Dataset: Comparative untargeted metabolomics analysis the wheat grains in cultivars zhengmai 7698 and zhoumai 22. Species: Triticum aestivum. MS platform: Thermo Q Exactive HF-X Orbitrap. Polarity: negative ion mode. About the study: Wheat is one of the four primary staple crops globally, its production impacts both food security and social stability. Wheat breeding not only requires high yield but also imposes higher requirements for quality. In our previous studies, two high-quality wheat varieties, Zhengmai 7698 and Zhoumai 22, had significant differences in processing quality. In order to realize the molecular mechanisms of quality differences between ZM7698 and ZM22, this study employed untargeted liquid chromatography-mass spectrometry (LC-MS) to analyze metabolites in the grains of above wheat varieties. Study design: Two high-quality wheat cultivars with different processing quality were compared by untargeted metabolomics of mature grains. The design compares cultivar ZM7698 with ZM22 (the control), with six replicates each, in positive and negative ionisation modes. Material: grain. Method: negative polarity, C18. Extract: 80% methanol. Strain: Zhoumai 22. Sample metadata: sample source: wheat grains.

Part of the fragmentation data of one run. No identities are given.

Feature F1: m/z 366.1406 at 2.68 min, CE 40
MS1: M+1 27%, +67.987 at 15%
picco 88.990: 13
picco 207.204: 20
picco 216.962: 100
picco 300.999: 35
picco 308.676: 13
picco 350.185: 18

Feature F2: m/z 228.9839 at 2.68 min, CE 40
picco 115.004: 20
picco 117.019: 38
picco 129.004: 25
picco 138.966: 45
picco 157.000: 38
picco 161.046: 20
picco 182.954: 100
picco 182.979: 48
picco 210.953: 22
picco 218.029: 87

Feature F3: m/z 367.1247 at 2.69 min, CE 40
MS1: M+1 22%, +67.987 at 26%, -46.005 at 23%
picco 184.871: 14
picco 217.749: 100
picco 298.979: 16
picco 300.986: 27
picco 367.129: 31

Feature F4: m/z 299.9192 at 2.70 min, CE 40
picco 50.320: 12
picco 55.174: 10
picco 62.387: 14
picco 96.969: 14
picco 146.684: 13
picco 175.653: 12
picco 187.943: 17
picco 216.597: 100

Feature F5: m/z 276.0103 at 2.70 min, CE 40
picco 93.921: 16
picco 102.949: 27
picco 164.034: 24
picco 186.021: 100
picco 187.168: 18
picco 230.014: 19
picco 232.024: 37
picco 248.026: 71

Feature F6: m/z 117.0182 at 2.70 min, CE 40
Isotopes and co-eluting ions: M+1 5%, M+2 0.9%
picco 58.217: 100
picco 62.389: 96
picco 81.253: 84

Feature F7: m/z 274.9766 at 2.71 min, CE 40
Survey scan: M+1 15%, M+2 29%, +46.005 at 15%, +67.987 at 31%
picco 78.958: 12
picco 125.866: 10
picco 139.000: 100
picco 170.962: 9
picco 206.989: 68
picco 224.947: 9
picco 245.876: 9

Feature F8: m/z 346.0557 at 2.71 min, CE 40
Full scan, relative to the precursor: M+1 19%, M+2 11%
picco 77.947: 18
picco 78.958: 100
picco 96.969: 30
picco 192.989: 18
picco 217.883: 41
picco 217.909: 69
picco 301.005: 32
picco 346.061: 75

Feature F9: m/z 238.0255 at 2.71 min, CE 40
picco 94.942: 24
picco 122.061: 26
picco 138.056: 55
picco 153.881: 25
picco 180.068: 100
picco 194.083: 68

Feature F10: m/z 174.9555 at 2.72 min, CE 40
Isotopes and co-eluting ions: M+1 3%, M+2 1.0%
picco 73.028: 2
picco 115.002: 1
picco 117.018: 10
picco 118.965: 30
picco 146.960: 100
picco 146.989: 2
picco 160.976: 2
picco 174.955: 15

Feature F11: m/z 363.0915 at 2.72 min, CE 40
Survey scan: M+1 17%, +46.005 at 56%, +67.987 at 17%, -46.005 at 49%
picco 51.022: 22
picco 59.013: 25
picco 217.134: 100
picco 217.161: 70
picco 295.109: 75
picco 297.875: 24
picco 300.985: 45
picco 317.090: 33

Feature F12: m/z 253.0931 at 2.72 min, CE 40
picco 71.013: 28
picco 96.960: 19
picco 115.004: 100
picco 117.020: 58
picco 133.014: 25
picco 139.002: 61
picco 154.121: 17
picco 157.001: 19
picco 184.995: 36
picco 208.958: 19

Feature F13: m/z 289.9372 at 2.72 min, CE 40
picco 53.590: 12
picco 62.412: 28
picco 103.444: 17
picco 103.920: 14
picco 118.305: 12
picco 182.397: 13
picco 187.623: 13
picco 191.291: 13
picco 214.768: 100
picco 214.794: 72

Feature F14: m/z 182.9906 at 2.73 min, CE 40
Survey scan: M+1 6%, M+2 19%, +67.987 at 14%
picco 71.013: 34
picco 94.917: 8
picco 115.003: 100
picco 116.996: 5
picco 124.016: 10
picco 137.021: 9
picco 138.907: 6
picco 138.965: 5
picco 139.060: 8
picco 168.005: 18

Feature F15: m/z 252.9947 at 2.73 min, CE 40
picco 71.013: 32
picco 96.960: 44
picco 115.004: 100
picco 117.019: 57
picco 139.002: 92
picco 152.918: 45
picco 157.000: 43
picco 184.995: 67
picco 218.907: 95
picco 218.933: 60

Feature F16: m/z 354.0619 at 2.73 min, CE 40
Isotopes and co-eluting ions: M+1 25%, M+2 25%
picco 79.072: 16
picco 124.121: 15
picco 219.259: 100
picco 300.986: 40
picco 354.066: 45

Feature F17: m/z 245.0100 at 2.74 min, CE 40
picco 72.993: 23
picco 115.004: 27
picco 142.980: 62
picco 144.982: 12
picco 152.997: 12
picco 156.995: 15
picco 172.978: 46
picco 198.955: 78
picco 227.002: 45
picco 245.013: 100

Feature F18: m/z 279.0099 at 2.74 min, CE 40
picco 73.029: 26
picco 102.075: 10
picco 117.018: 100
picco 159.067: 10
picco 279.011: 13

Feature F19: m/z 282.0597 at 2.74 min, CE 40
picco 72.008: 5
picco 73.029: 12
picco 112.001: 9
picco 117.018: 50
picco 133.016: 20
picco 150.041: 100
picco 217.043: 40

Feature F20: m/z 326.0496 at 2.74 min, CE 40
picco 117.019: 75
picco 158.968: 54
picco 189.998: 71
picco 298.005: 82
picco 300.978: 100
picco 301.012: 53

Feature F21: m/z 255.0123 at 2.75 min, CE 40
picco 73.029: 19
picco 117.018: 100
picco 183.930: 7
picco 186.930: 16
picco 190.829: 8
picco 208.972: 12

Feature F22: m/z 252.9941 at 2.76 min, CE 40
picco 78.958: 27
picco 96.959: 29
picco 115.004: 26
picco 117.019: 45
picco 139.002: 76
picco 145.007: 24
picco 152.918: 59
picco 157.000: 53
picco 184.996: 100
picco 195.027: 24

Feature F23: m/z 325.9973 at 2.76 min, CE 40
picco 62.916: 22
picco 117.019: 36
picco 139.002: 43
picco 159.026: 24
picco 189.997: 27
picco 251.998: 31
picco 298.005: 37
picco 300.977: 100

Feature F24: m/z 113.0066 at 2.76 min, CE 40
picco 57.088: 52
picco 62.426: 100
picco 98.167: 53
picco 102.591: 51

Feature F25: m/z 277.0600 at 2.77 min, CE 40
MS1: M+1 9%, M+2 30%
picco 85.094: 95
picco 139.001: 100
picco 166.878: 89

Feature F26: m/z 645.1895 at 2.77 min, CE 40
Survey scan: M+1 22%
picco 65.939: 36
picco 272.229: 35
picco 300.996: 100
picco 377.363: 34
picco 404.934: 42

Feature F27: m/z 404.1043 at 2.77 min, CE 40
picco 61.988: 100
picco 83.907: 33
picco 198.892: 30
picco 246.906: 28
picco 301.005: 33

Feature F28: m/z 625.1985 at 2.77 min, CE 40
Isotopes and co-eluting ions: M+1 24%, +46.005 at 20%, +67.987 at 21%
picco 60.198: 11
picco 61.693: 11
picco 145.423: 10
picco 172.402: 11
picco 206.486: 12
picco 216.343: 100
picco 300.972: 13
picco 301.006: 21

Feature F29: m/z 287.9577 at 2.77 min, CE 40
picco 76.109: 83
picco 103.920: 100
picco 285.289: 77
picco 287.960: 82

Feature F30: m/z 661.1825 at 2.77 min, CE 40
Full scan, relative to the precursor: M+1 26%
picco 64.951: 87
picco 229.147: 93
picco 300.940: 100
picco 301.011: 97
picco 363.336: 95
picco 383.439: 90

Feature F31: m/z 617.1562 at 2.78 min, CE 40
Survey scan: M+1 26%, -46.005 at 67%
picco 102.951: 48
picco 103.857: 44
picco 300.977: 100
picco 395.342: 53
picco 415.509: 54
picco 507.663: 53
picco 511.231: 50

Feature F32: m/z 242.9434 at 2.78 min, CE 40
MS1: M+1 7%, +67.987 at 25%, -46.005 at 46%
picco 71.014: 4
picco 87.008: 12
picco 110.024: 5
picco 114.057: 5
picco 117.020: 4
picco 118.966: 15
picco 146.960: 79
picco 171.223: 4
picco 174.955: 100
picco 219.820: 24

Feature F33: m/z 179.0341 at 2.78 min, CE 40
picco 59.013: 8
picco 71.013: 6
picco 89.024: 4
picco 90.997: 39
picco 92.994: 7
picco 134.987: 100
picco 136.014: 14
picco 150.953: 10
picco 161.047: 5
picco 179.036: 10

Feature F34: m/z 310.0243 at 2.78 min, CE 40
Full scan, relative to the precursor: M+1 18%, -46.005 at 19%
picco 148.994: 9
picco 190.019: 9
picco 207.934: 11
picco 215.795: 100
picco 215.910: 9
picco 264.022: 41
picco 300.997: 28

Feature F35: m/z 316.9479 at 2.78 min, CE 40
picco 98.025: 35
picco 112.985: 66
picco 139.001: 83
picco 215.794: 100
picco 249.314: 36
picco 276.793: 46
picco 294.711: 40
picco 301.008: 39

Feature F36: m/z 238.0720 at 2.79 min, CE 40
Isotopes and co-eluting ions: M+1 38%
picco 138.056: 25
picco 163.041: 13
picco 176.073: 12
picco 180.065: 41
picco 181.918: 7
picco 194.084: 24
picco 215.985: 76
picco 238.072: 100

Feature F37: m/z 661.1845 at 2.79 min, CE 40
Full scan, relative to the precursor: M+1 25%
picco 64.964: 14
picco 74.085: 14
picco 113.864: 16
picco 215.781: 100
picco 215.807: 63
picco 237.909: 17
picco 300.986: 53

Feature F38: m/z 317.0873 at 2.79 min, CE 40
picco 98.021: 9
picco 112.985: 28
picco 138.829: 9
picco 139.001: 18
picco 215.949: 100
picco 278.247: 10
picco 300.994: 32
picco 317.088: 21

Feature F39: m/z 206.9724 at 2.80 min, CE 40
picco 73.029: 4
picco 75.002: 7
picco 92.995: 3
picco 118.992: 30
picco 139.000: 100
picco 161.045: 10
picco 162.925: 13
picco 162.984: 44
picco 163.000: 11
picco 206.974: 16

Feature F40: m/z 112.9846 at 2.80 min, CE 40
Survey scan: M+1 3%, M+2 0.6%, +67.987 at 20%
picco 62.357: 100
picco 68.995: 83
picco 81.198: 90

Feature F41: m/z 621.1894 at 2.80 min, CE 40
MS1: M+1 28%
picco 213.998: 58
picco 235.781: 65
picco 253.266: 68
picco 301.003: 100

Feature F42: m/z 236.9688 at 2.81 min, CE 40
picco 73.028: 31
picco 96.959: 82
picco 113.097: 5
picco 115.004: 7
picco 117.018: 100
picco 120.996: 15
picco 132.991: 11
picco 152.998: 9
picco 219.030: 5
picco 236.970: 11

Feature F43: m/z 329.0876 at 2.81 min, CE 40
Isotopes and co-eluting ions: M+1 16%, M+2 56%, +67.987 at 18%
picco 61.988: 95
picco 91.900: 42
picco 163.965: 47
picco 167.035: 98
picco 198.938: 59
picco 295.300: 44
picco 300.992: 100

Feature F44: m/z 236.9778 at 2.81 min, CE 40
picco 73.028: 30
picco 78.980: 6
picco 90.873: 6
picco 96.959: 90
picco 115.004: 9
picco 117.018: 100
picco 120.996: 7
picco 132.990: 7
picco 152.997: 6
picco 169.012: 6

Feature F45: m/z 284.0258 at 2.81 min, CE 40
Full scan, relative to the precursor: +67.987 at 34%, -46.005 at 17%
picco 98.956: 28
picco 100.040: 18
picco 142.051: 29
picco 142.947: 43
picco 159.008: 16
picco 169.047: 16
picco 217.895: 100
picco 256.030: 70

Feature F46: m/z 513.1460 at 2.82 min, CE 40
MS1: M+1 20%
picco 71.013: 42
picco 85.029: 14
picco 113.024: 28
picco 159.077: 15
picco 220.844: 49
picco 300.997: 22
picco 337.209: 14
picco 338.975: 14
picco 415.367: 14
picco 513.146: 100

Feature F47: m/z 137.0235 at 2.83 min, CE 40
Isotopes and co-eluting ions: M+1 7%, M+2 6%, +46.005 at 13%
picco 54.570: 55
picco 62.411: 100
picco 80.629: 54
picco 88.442: 56

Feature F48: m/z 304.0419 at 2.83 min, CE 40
picco 61.987: 10
picco 100.040: 18
picco 139.002: 27
picco 142.052: 35
picco 207.788: 10
picco 215.816: 100
picco 281.905: 11
picco 300.969: 17
picco 301.004: 24
picco 304.042: 21

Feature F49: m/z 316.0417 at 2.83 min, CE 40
picco 108.852: 24
picco 180.067: 51
picco 202.050: 26
picco 217.009: 78
picco 217.035: 100
picco 219.847: 34
picco 248.057: 25
picco 298.714: 23
picco 300.994: 65

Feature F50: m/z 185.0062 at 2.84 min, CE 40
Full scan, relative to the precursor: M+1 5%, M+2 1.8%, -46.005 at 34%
picco 57.975: 5
picco 73.028: 27
picco 99.008: 5
picco 117.018: 100
picco 131.019: 5
picco 140.899: 3
picco 156.894: 4
picco 156.999: 12
picco 159.014: 3
picco 185.006: 2

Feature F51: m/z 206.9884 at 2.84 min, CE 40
picco 73.028: 4
picco 75.003: 6
picco 118.992: 27
picco 122.894: 2
picco 139.000: 100
picco 161.045: 10
picco 162.925: 14
picco 162.984: 46
picco 163.000: 11
picco 206.991: 20

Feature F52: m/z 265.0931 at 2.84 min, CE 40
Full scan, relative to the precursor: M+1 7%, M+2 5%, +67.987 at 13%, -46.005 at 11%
picco 59.013: 50
picco 61.987: 21
picco 71.013: 34
picco 89.024: 56
picco 111.008: 24
picco 119.035: 36
picco 139.002: 46
picco 152.895: 28
picco 196.961: 52
picco 265.094: 100

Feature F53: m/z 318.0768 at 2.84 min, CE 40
picco 128.036: 34
picco 159.023: 14
picco 177.112: 13
picco 183.132: 14
picco 215.921: 100
picco 215.947: 46
picco 300.980: 23
picco 309.165: 14
picco 318.080: 23

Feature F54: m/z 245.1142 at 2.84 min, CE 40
picco 72.993: 13
picco 129.103: 13
picco 142.978: 22
picco 158.997: 12
picco 172.978: 11
picco 198.957: 13
picco 217.201: 100
picco 227.002: 25
picco 245.118: 32

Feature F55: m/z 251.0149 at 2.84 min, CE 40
picco 89.024: 51
picco 139.002: 51
picco 180.158: 40
picco 183.029: 100
picco 217.178: 50
picco 217.220: 37
picco 227.760: 38

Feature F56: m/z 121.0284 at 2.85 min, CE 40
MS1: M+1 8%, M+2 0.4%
picco 86.471: 6
picco 110.905: 8
picco 121.028: 100

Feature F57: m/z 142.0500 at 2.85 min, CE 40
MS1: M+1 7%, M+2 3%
picco 62.939: 92
picco 84.982: 100
picco 133.148: 92

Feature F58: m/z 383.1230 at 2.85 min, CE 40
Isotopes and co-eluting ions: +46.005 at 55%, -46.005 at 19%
picco 77.899: 15
picco 134.048: 64
picco 180.067: 27
picco 218.920: 100
picco 300.995: 23
picco 383.124: 48

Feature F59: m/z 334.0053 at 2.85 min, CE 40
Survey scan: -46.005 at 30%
picco 83.119: 46
picco 125.146: 55
picco 288.007: 66
picco 306.015: 100

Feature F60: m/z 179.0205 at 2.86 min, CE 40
picco 59.013: 8
picco 71.013: 7
picco 87.008: 4
picco 89.023: 7
picco 90.997: 40
picco 92.995: 7
picco 134.987: 100
picco 136.014: 8
picco 150.953: 11
picco 179.020: 33

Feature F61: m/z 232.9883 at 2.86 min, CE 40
picco 96.960: 13
picco 96.969: 11
picco 100.925: 10
picco 136.933: 11
picco 145.008: 71
picco 164.928: 18
picco 188.998: 88
picco 214.915: 22
picco 218.030: 62
picco 232.987: 100

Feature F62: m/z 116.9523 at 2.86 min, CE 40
picco 58.427: 53
picco 61.922: 49
picco 62.368: 100
picco 68.619: 63

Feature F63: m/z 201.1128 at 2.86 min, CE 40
picco 100.953: 7
picco 116.947: 8
picco 117.019: 3
picco 133.014: 3
picco 144.942: 8
picco 144.981: 9
picco 146.998: 4
picco 172.941: 5
picco 172.976: 100
picco 174.994: 5

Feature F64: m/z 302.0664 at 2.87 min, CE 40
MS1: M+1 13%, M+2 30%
picco 59.988: 74
picco 76.086: 76
picco 78.958: 73
picco 103.860: 79
picco 146.955: 78
picco 242.082: 100
picco 302.070: 92

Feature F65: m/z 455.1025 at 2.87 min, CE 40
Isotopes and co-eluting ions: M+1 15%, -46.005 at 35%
picco 70.035: 31
picco 112.986: 100
picco 213.873: 28
picco 300.964: 40
picco 301.000: 68
picco 317.325: 37
picco 339.079: 32
picco 369.360: 37
picco 405.415: 39
picco 451.936: 30

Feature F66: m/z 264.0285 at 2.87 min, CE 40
picco 79.017: 11
picco 180.068: 50
picco 193.108: 12
picco 216.070: 100

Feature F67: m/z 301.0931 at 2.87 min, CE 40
picco 74.085: 10
picco 123.008: 19
picco 138.032: 18
picco 139.000: 100
picco 161.047: 13
picco 164.929: 14
picco 197.003: 13
picco 216.058: 26
picco 216.193: 13

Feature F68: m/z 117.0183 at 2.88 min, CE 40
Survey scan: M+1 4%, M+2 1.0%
picco 53.949: 71
picco 62.385: 100
picco 67.527: 74
picco 81.610: 72
picco 90.205: 80

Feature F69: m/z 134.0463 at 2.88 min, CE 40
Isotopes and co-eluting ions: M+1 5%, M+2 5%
picco 57.850: 93
picco 58.315: 95
picco 62.372: 90
picco 62.375: 100
picco 63.477: 77
picco 77.275: 79
picco 115.705: 94
picco 131.897: 82
picco 134.047: 95

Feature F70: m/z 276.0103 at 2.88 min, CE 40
picco 55.039: 9
picco 102.948: 16
picco 103.920: 10
picco 164.034: 13
picco 181.899: 9
picco 186.022: 100
picco 204.035: 12
picco 230.013: 18
picco 232.026: 14
picco 248.023: 63

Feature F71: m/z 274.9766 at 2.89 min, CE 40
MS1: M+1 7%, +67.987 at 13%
picco 139.000: 100
picco 174.100: 9
picco 206.989: 68
picco 215.902: 52
picco 215.929: 36
picco 224.210: 9

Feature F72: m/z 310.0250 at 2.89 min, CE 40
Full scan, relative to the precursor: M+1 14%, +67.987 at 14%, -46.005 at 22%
picco 64.966: 10
picco 180.066: 14
picco 190.020: 18
picco 218.015: 26
picco 220.118: 16
picco 220.137: 62
picco 264.020: 100
picco 269.175: 12
picco 281.990: 14
picco 300.995: 22

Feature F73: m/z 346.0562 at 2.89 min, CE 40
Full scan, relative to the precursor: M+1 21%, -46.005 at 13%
picco 78.958: 100
picco 96.969: 43
picco 116.838: 17
picco 134.047: 26
picco 301.000: 47

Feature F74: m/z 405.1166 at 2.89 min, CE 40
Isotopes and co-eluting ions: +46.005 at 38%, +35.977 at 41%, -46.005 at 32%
picco 102.023: 33
picco 111.020: 100
picco 153.146: 33
picco 163.166: 27
picco 200.973: 40
picco 268.965: 30
picco 405.112: 30

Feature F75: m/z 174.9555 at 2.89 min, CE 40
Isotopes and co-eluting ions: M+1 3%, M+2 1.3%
picco 73.028: 2
picco 117.018: 7
picco 118.965: 33
picco 146.960: 100
picco 146.989: 1
picco 157.014: 1
picco 160.976: 2
picco 174.955: 16

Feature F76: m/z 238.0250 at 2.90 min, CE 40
picco 122.061: 16
picco 138.057: 38
picco 150.056: 23
picco 163.041: 31
picco 176.073: 20
picco 180.066: 100
picco 194.085: 45
picco 215.091: 76
picco 215.118: 44
picco 238.026: 54

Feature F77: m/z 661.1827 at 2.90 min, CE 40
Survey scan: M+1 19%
picco 68.058: 26
picco 158.968: 25
picco 277.132: 22
picco 300.999: 100

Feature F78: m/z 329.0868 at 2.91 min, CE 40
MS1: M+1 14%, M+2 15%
picco 59.013: 43
picco 61.987: 76
picco 123.045: 40
picco 167.036: 55
picco 170.945: 34
picco 220.120: 68
picco 220.147: 100
picco 300.991: 64
picco 303.852: 42

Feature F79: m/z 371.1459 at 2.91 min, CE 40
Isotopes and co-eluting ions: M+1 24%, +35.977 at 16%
picco 125.997: 22
picco 150.057: 100
picco 169.882: 23
picco 249.805: 25
picco 272.113: 30
picco 300.994: 40
picco 353.141: 66
picco 371.148: 52

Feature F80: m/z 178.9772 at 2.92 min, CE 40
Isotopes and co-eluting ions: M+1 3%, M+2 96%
picco 59.013: 7
picco 71.013: 6
picco 89.024: 4
picco 90.997: 44
picco 92.995: 5
picco 134.987: 100
picco 136.015: 5
picco 150.953: 10
picco 161.047: 3
picco 178.979: 32

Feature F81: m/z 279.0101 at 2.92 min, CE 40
picco 50.970: 13
picco 117.019: 33
picco 217.169: 100

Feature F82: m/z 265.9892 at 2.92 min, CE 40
picco 69.886: 6
picco 107.036: 6
picco 130.088: 9
picco 133.015: 12
picco 134.046: 100
picco 150.042: 38
picco 176.060: 7
picco 219.847: 12
picco 219.987: 17
picco 237.997: 6

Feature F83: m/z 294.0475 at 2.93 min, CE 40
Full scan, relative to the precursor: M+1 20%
picco 100.977: 49
picco 144.187: 52
picco 225.127: 54
picco 262.298: 57
picco 294.049: 100

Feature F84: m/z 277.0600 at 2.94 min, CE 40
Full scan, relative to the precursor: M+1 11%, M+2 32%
picco 51.051: 12
picco 52.052: 12
picco 110.946: 13
picco 187.026: 16
picco 216.993: 100
picco 244.868: 12

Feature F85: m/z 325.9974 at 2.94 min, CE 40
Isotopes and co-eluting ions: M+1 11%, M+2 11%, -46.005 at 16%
picco 189.998: 21
picco 217.937: 100
picco 225.878: 13
picco 251.999: 27
picco 279.994: 30
picco 298.006: 22
picco 300.988: 32
picco 315.905: 14
picco 324.137: 13

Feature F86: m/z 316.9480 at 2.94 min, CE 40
picco 89.024: 21
picco 112.986: 100
picco 124.130: 26
picco 300.981: 68
picco 301.017: 24

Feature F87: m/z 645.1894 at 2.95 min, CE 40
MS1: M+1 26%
picco 50.974: 57
picco 71.013: 53
picco 82.958: 52
picco 164.805: 59
picco 182.095: 62
picco 226.815: 62
picco 300.967: 81
picco 301.001: 100
picco 615.438: 67
picco 645.197: 81

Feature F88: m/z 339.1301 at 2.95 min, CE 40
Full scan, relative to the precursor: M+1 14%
picco 59.013: 36
picco 78.958: 27
picco 89.023: 34
picco 146.840: 24
picco 224.932: 26
picco 300.986: 70
picco 339.135: 100

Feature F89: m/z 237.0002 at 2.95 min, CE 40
picco 96.960: 97
picco 103.920: 35
picco 115.003: 79
picco 117.019: 100
picco 120.996: 99
picco 132.990: 43
picco 152.997: 55
picco 237.003: 73

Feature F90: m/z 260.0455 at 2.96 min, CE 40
picco 73.978: 11
picco 99.875: 11
picco 102.030: 11
picco 119.050: 23
picco 130.087: 64
picco 180.068: 39
picco 214.005: 15
picco 230.036: 31
picco 232.052: 14
picco 260.049: 100

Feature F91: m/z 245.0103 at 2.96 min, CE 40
picco 142.979: 24
picco 215.196: 100
picco 227.001: 18
picco 245.009: 45

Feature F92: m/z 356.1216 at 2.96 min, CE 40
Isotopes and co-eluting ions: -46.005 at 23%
picco 53.847: 6
picco 56.806: 6
picco 62.426: 9
picco 89.024: 28
picco 125.377: 6
picco 126.626: 6
picco 214.219: 100
picco 301.003: 22

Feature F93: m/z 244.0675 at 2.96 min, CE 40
picco 62.958: 25
picco 79.950: 28
picco 130.088: 31
picco 216.075: 93
picco 244.070: 100

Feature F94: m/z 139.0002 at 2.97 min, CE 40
picco 55.083: 100
picco 60.394: 80
picco 61.299: 93
picco 78.547: 88
picco 96.881: 99
picco 112.709: 92

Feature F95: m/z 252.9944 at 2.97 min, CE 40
picco 74.071: 92
picco 109.030: 93
picco 194.802: 84
picco 241.058: 94
picco 247.855: 100

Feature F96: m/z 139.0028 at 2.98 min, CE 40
picco 51.925: 80
picco 61.463: 100
picco 71.773: 85

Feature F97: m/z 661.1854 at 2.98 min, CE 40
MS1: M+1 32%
picco 104.139: 8
picco 214.845: 100
picco 214.871: 21
picco 300.984: 35

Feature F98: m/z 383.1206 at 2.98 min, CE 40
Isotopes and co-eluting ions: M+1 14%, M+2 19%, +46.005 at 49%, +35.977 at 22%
picco 213.014: 17
picco 215.937: 52
picco 215.963: 100
picco 244.125: 14
picco 300.970: 31
picco 301.006: 30

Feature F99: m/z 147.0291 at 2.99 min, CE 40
picco 57.913: 89
picco 71.179: 100
picco 81.334: 93

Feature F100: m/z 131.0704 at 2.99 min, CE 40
picco 62.377: 100
picco 92.566: 73
